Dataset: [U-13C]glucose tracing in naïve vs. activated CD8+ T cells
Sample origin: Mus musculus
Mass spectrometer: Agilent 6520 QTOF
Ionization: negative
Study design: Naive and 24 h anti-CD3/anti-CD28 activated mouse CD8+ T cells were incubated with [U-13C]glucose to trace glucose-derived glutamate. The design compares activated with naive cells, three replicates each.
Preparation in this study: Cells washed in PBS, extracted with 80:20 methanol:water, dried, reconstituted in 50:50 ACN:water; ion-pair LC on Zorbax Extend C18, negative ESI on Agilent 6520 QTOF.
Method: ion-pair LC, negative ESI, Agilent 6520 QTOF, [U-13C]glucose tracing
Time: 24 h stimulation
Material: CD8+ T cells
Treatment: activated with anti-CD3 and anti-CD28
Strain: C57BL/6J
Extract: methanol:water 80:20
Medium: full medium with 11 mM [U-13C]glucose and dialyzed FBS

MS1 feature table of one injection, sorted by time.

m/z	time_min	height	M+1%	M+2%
281.002	0.48	1.3e3	-	-
337.011	0.48	1.2e3	-	-
321.010	0.48	1.4e3	-	-
361.007	0.49	1.5e3	-	-
317.003	0.49	1.4e3	-	-
180.989	0.49	1.4e3	-	-
393.011	0.50	1.4e3	-	-
405.015	0.50	1.4e3	-	-
423.008	0.50	1.3e3	-	-
301.010	0.50	1.2e3	-	-
339.005	0.50	1.3e3	-	-
273.017	0.51	1.2e3	-	-
351.009	0.52	1.3e3	-	-
357.009	0.52	1.5e3	-	-
162.839	0.52	1.2e3	-	-
381.012	0.52	1.4e3	-	-
307.002	0.53	1.3e3	-	-
373.010	0.53	1.6e3	-	-
379.004	0.53	1.3e3	-	-
337.016	0.53	1.3e3	-	-
369.012	0.53	1.3e3	-	-
241.007	0.54	1.8e3	-	-
276.999	0.54	1.8e3	-	-
291.009	0.54	1.5e3	-	-
264.998	0.54	1.4e3	-	-
187.045	0.54	1.3e3	-	-
307.008	0.54	1.2e3	-	-
471.019	0.55	1.2e3	-	-
385.000	0.56	1.3e3	-	-
339.008	0.57	1.4e3	-	-
269.001	0.57	1.3e3	-	-
218.993	0.58	1.3e3	-	-
359.006	0.58	1.2e3	-	-
301.005	0.58	1.2e3	-	-
327.004	0.58	1.2e3	-	-
319.005	0.60	1.3e3	-	-
393.006	0.60	1.3e3	-	-
345.004	0.60	1.2e3	-	-
371.009	0.60	1.2e3	-	-
309.008	0.61	1.3e3	-	-
241.010	0.62	1.9e3	-	-
180.989	0.62	1.5e3	-	-
351.008	0.62	1.2e3	-	-
273.016	0.62	1.4e3	-	-
218.992	0.62	1.4e3	-	-
180.992	0.63	1.3e3	-	-
321.006	0.63	1.3e3	-	-
413.016	0.63	1.2e3	-	-
419.019	0.63	1.4e3	-	-
274.999	0.63	1.3e3	-	-
331.002	0.63	1.2e3	-	-
269.002	0.64	1.3e3	-	-
162.990	0.64	1.3e3	-	-
357.008	0.64	1.3e3	-	-
194.993	0.65	2.9e3	-	-
361.007	0.65	1.7e3	-	-
187.047	0.66	1.5e3	-	-
307.004	0.67	1.4e3	-	-
391.009	0.67	1.4e3	-	-
162.993	0.67	1.2e3	-	-
341.008	0.68	1.5e3	-	-
379.003	0.68	1.3e3	-	-
431.016	0.68	1.3e3	-	-
289.009	0.69	1.3e3	-	-
387.016	0.69	1.2e3	-	-
319.007	0.69	1.2e3	-	-
393.009	0.69	1.5e3	-	-
309.004	0.70	1.5e3	-	-
357.010	0.70	1.2e3	-	-
297.156	0.71	1.2e3	-	-
162.990	0.72	1.2e3	-	-
244.994	0.72	1.8e3	-	-
291.010	0.72	1.6e3	-	-
405.017	0.73	1.2e3	-	-
373.013	0.73	1.4e3	-	-
355.013	0.74	1.6e3	-	-
351.010	0.74	1.3e3	-	-
437.017	0.75	1.5e3	-	-
241.008	0.76	1.4e3	-	-
375.010	0.76	1.5e3	-	-
341.008	0.77	1.4e3	-	-
359.007	0.77	1.2e3	-	-
295.000	0.78	1.2e3	-	-
339.011	0.78	1.2e3	-	-
273.013	0.80	1.3e3	-	-
391.009	0.81	1.2e3	-	-
162.994	0.82	1.4e3	-	-
273.018	0.82	1.3e3	-	-
373.009	0.82	1.5e3	-	-
241.008	0.84	1.7e3	-	-
437.016	0.84	1.2e3	-	-
162.991	0.84	1.3e3	-	-
244.996	0.85	1.8e3	-	-
276.999	0.86	1.5e3	-	-
325.189	0.86	3.9e3	-	-
117.019	0.86	1.3e3	-	-
337.016	0.86	1.2e3	-	-
339.205	0.87	2.2e3	-	-
187.047	0.87	1.5e3	-	-
259.007	0.87	1.5e3	-	-
